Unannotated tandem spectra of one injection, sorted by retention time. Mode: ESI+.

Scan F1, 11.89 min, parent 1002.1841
158.9613, 8
226.9510, 21
244.9223, 7
278.2188, 6
362.9340, 13
494.5649, 100
495.5678, 32
498.8957, 7
601.2557, 7
955.5463, 6

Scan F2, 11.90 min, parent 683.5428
200.9612, 30
226.9496, 100
362.9207, 53
498.9174, 31
566.8837, 36
650.4006, 30
664.4302, 30
671.2898, 32
680.4760, 30
680.5471, 30

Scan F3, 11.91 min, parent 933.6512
226.9517, 73
460.2255, 47
503.2445, 63
504.2487, 55
520.2459, 93
606.2832, 100
607.2819, 72
885.5513, 51
886.5570, 60
887.5601, 56

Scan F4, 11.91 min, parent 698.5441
158.9648, 20
226.9507, 100
353.8355, 10
362.9225, 11
424.3928, 10
430.9166, 30
498.8991, 17
566.8876, 25
665.4030, 10
695.5507, 10

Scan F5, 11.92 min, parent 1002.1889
226.9498, 30
320.8627, 11
362.9226, 8
494.5634, 100
495.5664, 43
496.5721, 19
634.8945, 14
702.8402, 8
794.8173, 7
999.6605, 8

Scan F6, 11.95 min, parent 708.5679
439.3081, 32
495.3826, 69
496.3905, 25
551.4561, 44
607.5367, 21
608.5425, 23
631.5831, 18
663.6119, 100
664.6121, 60
705.6440, 42

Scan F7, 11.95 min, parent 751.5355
683.6483, 97
684.6505, 44
685.6011, 15
693.5159, 12
705.6442, 11
709.5504, 100
710.5539, 67
711.5494, 65
712.5518, 32
749.7234, 11

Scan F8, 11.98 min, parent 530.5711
225.2165, 27
226.9525, 100
260.8813, 29
396.3120, 26
465.3925, 94
493.0336, 26
516.4736, 59
524.2678, 27
528.4081, 31
528.5449, 36

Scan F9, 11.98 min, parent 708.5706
439.2019, 27
495.2655, 100
496.2669, 40
551.3289, 40
552.3323, 14
607.3887, 16
608.3916, 13
663.4545, 80
664.4577, 35
665.4623, 10

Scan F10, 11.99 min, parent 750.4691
226.9514, 14
683.4873, 28
684.4872, 22
685.4344, 95
686.4420, 19
687.4435, 18
709.3823, 100
710.3852, 49
711.3823, 40
712.3900, 16

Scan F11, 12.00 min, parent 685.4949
683.4852, 100

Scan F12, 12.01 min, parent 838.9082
175.1214, 25
226.9506, 100
294.9358, 22
362.9243, 54
430.9062, 23
431.9146, 18
566.8894, 24
634.8784, 26
702.8690, 43
770.8548, 17

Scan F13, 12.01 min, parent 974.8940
158.9661, 21
226.9514, 100
294.9362, 35
362.9252, 37
430.9189, 25
466.5330, 22
467.5365, 36
498.9091, 21
702.8643, 34
838.8411, 23

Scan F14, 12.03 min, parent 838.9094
159.0014, 38
173.1194, 27
227.0047, 100
228.0069, 16
431.0127, 48
499.0246, 18
567.0235, 37
635.0325, 25
685.6168, 18
703.0284, 39

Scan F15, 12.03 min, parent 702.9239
159.0013, 48
227.0065, 100
363.0143, 39
431.0171, 56
495.3820, 45
499.0220, 29
551.4561, 24
567.0236, 24
607.5372, 31
663.6104, 46

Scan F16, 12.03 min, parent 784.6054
118.1496, 22
122.1253, 100
123.1222, 20
124.1163, 38
159.0002, 9
227.0038, 16
567.0248, 10
663.6100, 14
685.6019, 20
687.5949, 10

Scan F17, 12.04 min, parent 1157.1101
227.0036, 15
363.0128, 20
494.6842, 100
495.6862, 49
496.6839, 6
499.0234, 9
567.0248, 8
634.9672, 6
701.5757, 6
703.0840, 6

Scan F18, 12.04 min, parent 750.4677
683.6499, 13
684.6519, 12
685.5997, 100
686.6031, 49
687.6000, 11
694.5356, 8
709.5491, 34
710.5528, 29
711.5463, 32
712.5470, 17

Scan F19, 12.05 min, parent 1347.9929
227.0605, 6
363.0965, 6
431.1160, 4
685.7614, 100
686.7653, 50
687.7720, 14
688.7645, 4
703.1934, 4
1025.2832, 4
1033.2502, 3

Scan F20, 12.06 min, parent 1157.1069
227.0587, 13
363.1004, 6
405.1144, 5
427.4521, 5
431.1138, 7
494.8040, 100
495.8061, 42
496.8076, 15
499.1364, 14
685.7661, 9

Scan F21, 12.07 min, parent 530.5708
159.0388, 34
227.0595, 100
363.0967, 22
384.3896, 13
431.1226, 31
447.3131, 13
462.2354, 12
495.5709, 17
500.1582, 13
516.7251, 19

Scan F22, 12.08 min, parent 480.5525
151.1065, 76
227.0587, 100
244.0596, 82
386.1788, 80
440.6537, 71
477.9985, 76
478.7211, 69

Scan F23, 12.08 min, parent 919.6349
227.0598, 100
257.2238, 44
363.1008, 35
503.4791, 63
518.4763, 37
531.4958, 46
591.5410, 80
592.5512, 65
659.6064, 40
902.9885, 35

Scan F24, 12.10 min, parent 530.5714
159.0401, 29
227.0592, 100
333.3266, 19
363.0920, 34
474.6676, 15
497.0526, 15
499.1491, 23
516.7125, 28
527.1027, 15
528.8000, 15

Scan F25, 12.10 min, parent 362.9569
91.0204, 6
149.0976, 7
159.0400, 75
226.8209, 6
227.0593, 100
229.0643, 5
302.3341, 6
315.2384, 6
361.3225, 5
361.4064, 6

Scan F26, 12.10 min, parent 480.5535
115.1074, 69
346.7789, 76
372.4390, 69
376.9271, 71
409.6559, 65
441.5083, 76
455.3472, 82
471.9138, 78
477.6729, 100
478.7180, 65

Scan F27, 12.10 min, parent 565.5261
159.0398, 50
226.9498, 10
227.0616, 96
295.0787, 15
363.1018, 100
431.1208, 43
481.7530, 10
520.8318, 14
562.6489, 12
562.7650, 10

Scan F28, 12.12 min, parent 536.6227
57.9404, 73
105.1228, 88
147.1887, 68
301.3244, 69
474.0478, 69
490.0387, 100
520.8232, 81
533.5947, 79
533.8042, 81
534.6000, 79

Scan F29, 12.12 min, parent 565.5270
159.0395, 18
227.0609, 78
228.0648, 12
295.0800, 29
363.1015, 100
431.1218, 45
432.1238, 13
520.8263, 13
562.6293, 7
563.7456, 8

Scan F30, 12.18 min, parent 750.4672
227.0570, 46
431.1214, 15
683.8116, 21
693.6725, 16
709.7230, 100
710.7242, 48
711.7212, 35
712.7302, 15
747.2013, 15
748.2132, 21

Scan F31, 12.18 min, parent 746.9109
108.0218, 12
159.0404, 18
227.0619, 42
363.1072, 14
694.6799, 16
695.7012, 16
709.7221, 100
710.7191, 29
711.7198, 15
745.1808, 20

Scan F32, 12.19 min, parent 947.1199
227.0603, 17
363.1032, 10
431.1227, 10
466.7566, 100
467.7621, 29
635.5264, 11
700.6147, 13
882.0392, 12
902.9919, 11
944.0010, 12

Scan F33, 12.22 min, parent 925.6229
527.4597, 61
539.4969, 35
542.4901, 100
543.4929, 30
555.5070, 35
569.5234, 31
598.5404, 31
627.5565, 46
628.5630, 50
908.9786, 32

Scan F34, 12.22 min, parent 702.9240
159.0396, 35
227.0591, 100
363.1010, 32
431.1208, 100
499.1388, 19
567.1669, 15
663.7809, 13
699.3215, 18
699.8101, 20
700.7881, 14

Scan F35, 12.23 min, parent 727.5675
159.0395, 6
227.0567, 4
269.1004, 3
431.1194, 5
453.5566, 3
534.9772, 4
685.7664, 100
686.7689, 66
687.7747, 13
723.9276, 4

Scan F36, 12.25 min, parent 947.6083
363.0970, 14
380.3660, 10
431.1170, 14
466.7589, 100
467.7658, 26
559.4805, 15
593.4963, 16
636.5377, 11
819.9165, 11
945.0012, 20

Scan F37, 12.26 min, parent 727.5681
363.1002, 5
463.5464, 4
466.7184, 5
489.1241, 4
592.1371, 4
685.7650, 100
686.0570, 5
686.7723, 57
687.7742, 17
688.7737, 6

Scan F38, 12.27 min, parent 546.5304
140.1327, 100
244.0656, 69
272.1217, 84
414.4666, 82
512.5856, 79
522.0554, 95
541.2457, 69
543.6005, 82
544.7454, 79
544.7990, 98

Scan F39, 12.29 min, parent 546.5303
136.1447, 71
204.2339, 64
343.2961, 78
409.3938, 88
540.9733, 64
542.6364, 64
544.5715, 91
544.6481, 100
544.7986, 84

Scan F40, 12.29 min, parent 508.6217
322.0092, 49
345.0573, 47
352.6665, 48
371.3389, 48
409.0234, 49
412.4600, 57
471.9394, 45
492.7160, 48
506.7363, 100
506.8076, 72

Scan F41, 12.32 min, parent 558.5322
217.0268, 46
295.0800, 45
421.0880, 63
489.8995, 46
525.1127, 50
526.3403, 44
528.7127, 44
554.6552, 46
556.1100, 42
556.7386, 100

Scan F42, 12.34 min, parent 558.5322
119.8703, 85
353.7363, 77
363.1031, 89
511.7261, 84
531.1309, 69
542.7478, 73
555.6185, 82
555.8127, 79
555.9769, 76
556.7294, 100

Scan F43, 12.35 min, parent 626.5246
228.0603, 5
235.2514, 5
503.4622, 6
549.5104, 5
557.7439, 6
558.7551, 100
559.7557, 36
559.8260, 6
560.7574, 11
624.9371, 17

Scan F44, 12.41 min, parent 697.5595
132.9869, 21
158.9684, 38
226.9518, 100
362.9276, 43
430.9182, 93
498.9038, 36
522.4608, 22
558.4824, 35
559.4879, 28
695.4620, 21

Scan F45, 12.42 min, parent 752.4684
226.9487, 44
447.9185, 17
494.5705, 16
685.4213, 21
693.3652, 17
709.3812, 100
710.3863, 59
711.3818, 52
712.3849, 21
713.3884, 22

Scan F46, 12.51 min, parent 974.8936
158.9771, 31
226.9697, 100
362.9599, 47
430.9475, 39
495.6062, 14
566.9372, 33
634.9263, 18
702.9221, 32
703.9306, 14
770.9140, 17

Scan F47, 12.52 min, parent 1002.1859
226.9720, 100
362.9576, 49
430.9496, 40
431.9468, 40
522.6490, 65
566.9384, 43
702.9227, 60
805.4093, 39
838.9104, 46
999.7191, 40

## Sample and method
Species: Cyanobacteria
MS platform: maXis
Study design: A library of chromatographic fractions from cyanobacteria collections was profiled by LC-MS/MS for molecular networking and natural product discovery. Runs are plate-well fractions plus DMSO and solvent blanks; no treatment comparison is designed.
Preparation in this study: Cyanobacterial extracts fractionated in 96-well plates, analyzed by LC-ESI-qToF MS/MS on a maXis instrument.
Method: LC-ESI-qToF MS/MS, maXis
Title: Cyanobacteria
